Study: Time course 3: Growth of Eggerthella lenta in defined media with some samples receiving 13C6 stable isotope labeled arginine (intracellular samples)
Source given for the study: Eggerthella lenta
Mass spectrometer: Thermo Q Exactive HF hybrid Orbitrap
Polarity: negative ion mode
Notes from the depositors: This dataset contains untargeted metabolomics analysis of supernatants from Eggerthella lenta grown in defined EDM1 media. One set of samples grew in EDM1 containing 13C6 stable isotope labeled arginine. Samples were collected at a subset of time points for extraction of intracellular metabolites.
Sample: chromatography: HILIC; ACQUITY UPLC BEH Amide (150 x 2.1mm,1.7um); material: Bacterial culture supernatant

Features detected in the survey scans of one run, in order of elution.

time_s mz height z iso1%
63 390.8707 7.0e4 - -
63 83.9308 6.0e4 - -
63 246.8471 6.0e4 - -
63 235.8202 5.3e4 - -
63 150.8895 4.9e4 - -
63 197.8569 4.8e4 - -
63 414.3231 4.7e4 - -
63 157.9313 4.6e4 - -
63 323.8727 4.6e4 - -
63 261.8512 4.6e4 - -
63 258.8570 3.7e4 - -
63 320.8646 3.5e4 - -
63 300.7766 3.4e4 - -
63 136.0404 2.9e4 - -
63 112.0404 2.8e4 - -
63 185.9475 2.7e4 - -
63 246.8644 2.5e4 - -
63 117.0752 2.4e4 - -
63 274.8594 2.3e4 - -
63 145.9565 2.2e4 - -
63 129.9758 1.6e4 - -
63 103.9203 6.9e4 - -
63 148.0439 5.1e4 - -
63 87.9254 4.8e4 - -
63 258.0807 4.3e4 - -
63 188.9420 4.2e4 - -
63 150.9345 4.0e4 - -
63 141.0306 4.0e4 - -
63 137.9395 3.6e4 - -
63 114.0197 3.6e4 - -
63 128.0717 3.6e4 - -
63 186.9339 3.5e4 - -
63 137.8918 3.3e4 - -
63 360.8811 3.3e4 - -
63 108.9356 3.2e4 - -
63 212.9994 2.5e4 - -
63 295.8316 2.1e4 - -
63 259.8555 1.4e4 - -
64 132.9002 4.2e4 - -
64 137.0244 3.1e4 - -
65 134.0472 5.3e4 - -
65 141.0016 3.2e4 - -
65 100.9391 3.2e4 - -
65 118.0296 2.9e4 - -
65 256.8462 1.9e4 - -
65 357.7823 1.8e4 - -
65 110.0248 1.6e4 - -
65 101.9369 1.3e4 - -
65 115.0401 5.8e4 - -
65 95.0252 3.1e4 - -
65 253.7944 2.1e4 - -
65 233.1548 1.9e4 - -
65 125.0356 1.3e4 - -
66 212.0170 6.9e4 - -
66 156.0667 6.8e4 - -
66 117.0557 4.1e4 - -
66 187.9290 4.0e4 - -
66 103.0402 3.1e4 - -
66 112.0518 2.2e4 - -
67 229.8617 6.8e4 - -
67 147.9271 6.1e4 - -
67 239.9032 5.5e4 - -
67 310.8422 4.3e4 - -
67 85.9466 2.5e4 - -
67 122.0248 2.5e4 - -
67 269.9066 2.2e4 - -
67 63.9624 1.6e4 - -
67 186.0772 1.5e4 - -
67 98.9069 1.3e4 - -
67 307.8560 7.0e4 - -
67 339.2002 6.9e4 - -
67 183.8561 6.3e4 - -
67 285.9087 6.2e4 - -
67 309.8594 6.1e4 - -
67 164.8976 4.5e4 - -
67 213.9107 4.5e4 - -
67 130.9365 4.4e4 - -
67 219.8330 4.2e4 - -
67 275.8799 4.1e4 - -
67 351.8680 3.6e4 - -
67 127.8703 3.6e4 - -
67 96.0092 3.3e4 - -
67 233.8820 3.3e4 - -
67 66.0098 3.1e4 - -
67 210.9165 3.0e4 - -
67 202.9083 2.7e4 - -
67 206.9728 2.3e4 - -
67 143.9391 2.3e4 - -
67 123.9020 2.1e4 - -
67 223.9018 2.0e4 - -
67 500.7850 1.8e4 - -
67 119.0252 1.7e4 - -
67 135.9025 1.6e4 - -
67 138.8900 1.5e4 - -
67 250.9203 1.5e4 - -
67 150.0018 1.4e4 - -
68 121.9046 6.4e4 - -
68 125.8731 5.1e4 - -
68 229.8744 4.6e4 - -
68 209.8339 3.7e4 - -
68 219.8628 3.6e4 - -
68 232.8590 3.5e4 - -
68 234.8560 3.2e4 - -
68 277.1846 3.1e4 - -
68 80.9749 2.3e4 - -
68 166.8946 2.2e4 - -
68 260.9164 2.2e4 - -
68 112.0041 2.1e4 - -
68 78.9860 1.9e4 - -
68 221.8300 1.7e4 - -
68 176.0389 1.4e4 - -
68 374.8401 2.4e4 - -
68 136.8945 1.9e4 - -
68 251.8405 1.8e4 - -
68 277.8770 1.8e4 - -
68 165.0192 1.7e4 - -
68 120.9077 1.6e4 - -
68 277.9061 1.4e4 - -
69 249.8430 5.5e4 - -
69 99.0089 5.1e4 - -
69 182.9194 5.0e4 - -
69 112.9993 4.8e4 - -
69 228.0702 4.7e4 - -
69 319.7711 4.7e4 - -
69 293.7832 4.6e4 - -
69 291.7862 4.1e4 - -
69 128.9498 3.9e4 - -
69 294.8966 3.6e4 - -
69 321.7679 3.4e4 - -
69 146.0459 3.2e4 - -
69 154.8688 3.1e4 - -
69 133.0667 3.0e4 - -
69 226.8242 2.4e4 - -
69 127.0149 2.0e4 - -
69 139.8952 1.8e4 - -
69 250.8437 1.8e4 - -
69 157.0158 1.7e4 - -
69 191.8583 1.7e4 - -
69 187.0977 1.5e4 - -
69 111.0087 1.5e4 - -
69 143.9156 1.3e4 - -
69 182.8715 1.3e4 - -
69 162.0198 1.2e4 - -
69 158.0459 1.1e4 - -
70 169.8340 7.1e4 - -
70 221.8425 7.0e4 - -
70 123.0088 6.2e4 - -
70 194.8558 6.0e4 - -
70 228.9047 5.9e4 - -
70 75.0088 5.8e4 - -
70 167.8368 5.2e4 - -
70 137.8981 5.0e4 - -
70 223.8725 4.9e4 - -
70 297.8694 4.7e4 - -
70 263.8897 4.5e4 - -
70 256.8222 4.5e4 - -
70 220.8732 4.2e4 - -
70 258.8190 3.9e4 - -
70 368.8579 3.9e4 - -
70 261.8134 3.5e4 - -
70 157.8629 3.3e4 - -
70 171.8316 3.2e4 - -
70 201.8022 3.2e4 - -
70 213.8841 3.0e4 - -
70 179.8407 2.8e4 - -
70 271.8350 2.6e4 - -
70 160.8421 2.6e4 - -
70 133.0507 2.5e4 - -
70 113.0245 2.1e4 - -
70 60.9753 2.1e4 - -
70 355.8501 2.1e4 - -
70 388.8420 2.0e4 - -
70 286.8355 1.9e4 - -
70 241.7938 1.8e4 - -
70 317.8779 1.8e4 - -
70 60.9762 1.7e4 - -
70 288.9125 1.6e4 - -
70 132.9426 1.5e4 - -
70 165.9091 1.5e4 - -
70 357.8807 1.5e4 - -
70 260.8162 1.4e4 - -
70 108.0456 1.4e4 - -
70 269.8453 1.3e4 - -
70 173.0820 1.3e4 - -
70 115.0039 1.2e4 - -
70 134.9231 1.2e4 - -
70 206.8599 1.0e4 - -
71 221.8747 7.0e4 - -
71 214.1450 5.4e4 - -
71 244.8970 5.3e4 - -
71 299.8664 4.8e4 - -
71 110.9758 4.7e4 - -
71 253.8269 4.2e4 - -
71 162.9313 3.7e4 - -
71 181.8376 2.8e4 - -
71 269.8380 2.4e4 - -
71 189.8620 2.3e4 - -
71 165.9292 2.2e4 - -
71 235.8441 2.1e4 - -
71 277.7705 2.0e4 - -
71 198.8508 2.0e4 - -
71 112.0153 1.9e4 - -
71 239.8520 1.9e4 - -
71 277.8286 1.3e4 - -
71 186.1137 1.3e4 - -
71 279.7674 1.8e4 - -
71 117.0220 1.3e4 - -
72 116.9066 5.0e4 - -
72 88.0041 3.9e4 - -
72 168.8872 1.7e4 - -
72 311.8573 1.6e4 - -
72 71.0139 1.4e4 - -
72 274.8470 1.4e4 - -
72 130.0591 1.4e4 - -
73 116.9307 6.9e4 - -
73 163.9288 5.9e4 - -
73 212.1308 5.0e4 - -
73 294.8310 4.8e4 - -
73 233.9362 3.8e4 - -
73 218.8537 3.3e4 - -
73 256.8466 2.2e4 - -
73 146.9711 1.7e4 - -
73 248.8939 1.5e4 - -
73 138.9070 1.1e4 - -
73 189.8577 4.4e4 - -
73 197.8899 4.3e4 - -
73 249.8492 2.6e4 - -
73 265.9123 2.2e4 - -
73 246.9277 1.8e4 - -
73 182.8966 1.7e4 - -
73 187.9358 1.3e4 - -
74 249.9219 3.8e4 - -
74 204.9322 3.8e4 - -
74 63.9926 3.1e4 - -
74 62.9854 1.9e4 - -
74 94.9808 1.9e4 - -
74 389.7987 1.6e4 - -
74 298.8397 1.6e4 - -
74 251.0598 1.5e4 - -
74 122.9756 1.3e4 - -
74 291.1605 1.2e4 - -
74 238.9135 1.2e4 - -
74 121.0044 1.1e4 - -
74 268.8126 8.1e3 - -
75 293.1761 5.8e4 - -
75 96.9697 4.6e4 - -
75 116.9329 4.5e4 - -
75 159.9392 3.8e4 - -
75 116.9338 3.4e4 - -
75 195.9059 2.8e4 - -
75 214.8595 2.8e4 - -
75 205.9235 2.5e4 - -
75 295.8313 2.4e4 - -
75 379.8660 2.3e4 - -
75 323.8729 2.1e4 - -
75 206.9218 1.9e4 - -
75 191.9284 1.9e4 - -
75 237.8396 1.9e4 - -
75 229.9731 1.8e4 - -
75 146.0248 1.8e4 - -
75 172.9580 1.8e4 - -
75 141.9856 1.8e4 - -
75 321.8724 1.7e4 - -
75 220.9269 1.6e4 - -
75 74.0248 1.6e4 - -
75 141.9238 1.6e4 - -
75 235.9087 1.6e4 - -
75 336.8793 1.6e4 - -
75 141.8681 1.2e4 - -
75 307.8441 1.1e4 - -
75 281.9143 8.6e3 - -
75 184.9154 2.3e4 - -
75 161.9355 2.2e4 - -
75 112.0517 1.5e4 - -
76 65.0145 4.0e4 - -
76 117.0164 1.2e4 - -
76 235.8279 1.2e4 - -
76 99.9074 1.1e4 - -
77 104.0256 1.2e4 - -
77 316.7792 1.1e4 - -
78 229.1446 4.9e4 - -
78 144.9167 3.0e4 - -
78 144.9182 2.8e4 - -
78 242.8544 1.2e4 - -
79 144.9554 6.1e4 1 16
79 201.8592 5.8e4 - -
79 234.8200 4.3e4 - -
79 146.9277 3.9e4 - -
79 227.0929 3.4e4 - -
79 144.9311 3.2e4 - -
79 144.9301 2.9e4 - -
79 198.8646 2.9e4 - -
79 335.9126 2.8e4 - -
79 245.8492 2.3e4 - -
79 202.8577 1.8e4 - -
79 263.8228 1.7e4 - -
79 236.8174 1.6e4 - -
79 326.8348 1.4e4 - -
79 296.9981 1.3e4 - -
79 83.0252 1.2e4 - -
79 155.0463 1.0e4 - -
80 115.9254 5.5e4 - -
80 182.9887 1.9e4 - -
80 168.0303 1.4e4 - -
80 379.8663 1.3e4 - -
80 325.8444 1.3e4 - -
80 194.0823 1.3e4 - -
80 183.8562 1.2e4 - -
80 327.8596 1.2e4 - -
80 102.9569 1.1e4 - -
80 253.7941 1.1e4 - -
80 171.0775 1.0e4 - -
80 128.0619 9.8e3 - -
80 223.9084 4.1e4 - -
80 310.8419 1.3e4 - -
80 235.8203 9.7e3 - -
80 112.0235 8.0e3 - -
81 100.9146 6.3e4 - -
81 115.9159 3.9e4 - -
81 166.8946 1.5e4 - -
81 176.0388 1.2e4 - -
81 255.9274 1.1e4 - -
81 173.8836 1.1e4 - -
81 328.8307 1.0e4 - -
81 297.7338 9.9e3 - -
81 177.9132 9.5e3 - -
82 100.9298 2.6e4 - -
82 227.0714 1.7e4 - -
82 201.1133 1.7e4 - -
82 214.0809 1.4e4 - -
82 117.0216 1.3e4 - -
82 91.0085 8.4e3 - -
82 204.9057 8.1e3 - -
83 331.8572 1.4e4 - -
83 189.9403 1.3e4 - -
83 372.8083 1.2e4 - -
83 147.9470 1.2e4 - -
84 100.9535 3.7e4 - -
84 219.8330 1.8e4 - -
84 193.9270 1.4e4 - -
84 156.0304 1.4e4 - -
84 341.8383 1.3e4 - -
84 128.9286 1.2e4 - -
84 115.8991 5.8e4 - -
84 100.9159 3.7e4 - -
84 121.9046 3.7e4 - -
84 144.8929 3.6e4 - -
84 91.9213 1.6e4 - -
84 207.0512 1.6e4 - -
84 145.0700 1.4e4 - -
84 469.7817 1.3e4 - -
84 269.8379 1.3e4 - -
84 326.0369 1.3e4 - -
84 142.9443 1.1e4 - -
84 134.9233 7.9e3 - -
85 112.0040 1.4e4 - -
85 128.0620 1.2e4 - -
85 169.0618 1.1e4 - -
85 154.0510 9.0e3 - -
86 144.9575 2.2e4 - -
86 91.0207 2.2e4 - -
86 212.0868 1.9e4 - -
86 212.1353 1.7e4 - -
86 399.8444 1.3e4 - -
86 230.9017 1.3e4 - -
86 119.0252 1.2e4 - -
86 340.8542 1.0e4 - -
86 273.9024 9.7e3 - -
87 90.9874 5.1e4 - -
87 213.0736 1.2e4 - -
87 186.8643 1.1e4 - -
87 155.0462 9.3e3 - -
87 143.0543 9.1e3 - -
87 116.9323 2.0e4 - -
87 237.9306 1.6e4 - -
88 202.9083 2.8e4 - -
88 209.8340 2.7e4 - -
88 279.8572 1.4e4 - -
88 391.8717 1.4e4 - -
88 173.9682 1.2e4 - -
88 219.8627 1.2e4 - -
89 207.8369 7.1e4 - -
89 200.1293 4.8e4 - -
89 233.8821 1.6e4 - -
89 241.8489 1.2e4 - -
89 134.8976 1.2e4 - -
89 362.7796 1.1e4 - -
89 235.9928 9.3e3 - -
89 102.9569 9.0e3 - -
89 106.0094 8.1e3 - -
89 236.9297 3.2e4 - -
89 127.8703 1.6e4 - -
89 63.9926 1.3e4 - -
89 215.0100 1.2e4 - -
89 385.8476 1.2e4 - -
89 277.9065 1.1e4 - -
90 217.8657 6.4e4 - -
90 112.0153 1.5e4 - -
90 120.9077 1.4e4 - -
90 118.0047 1.4e4 - -
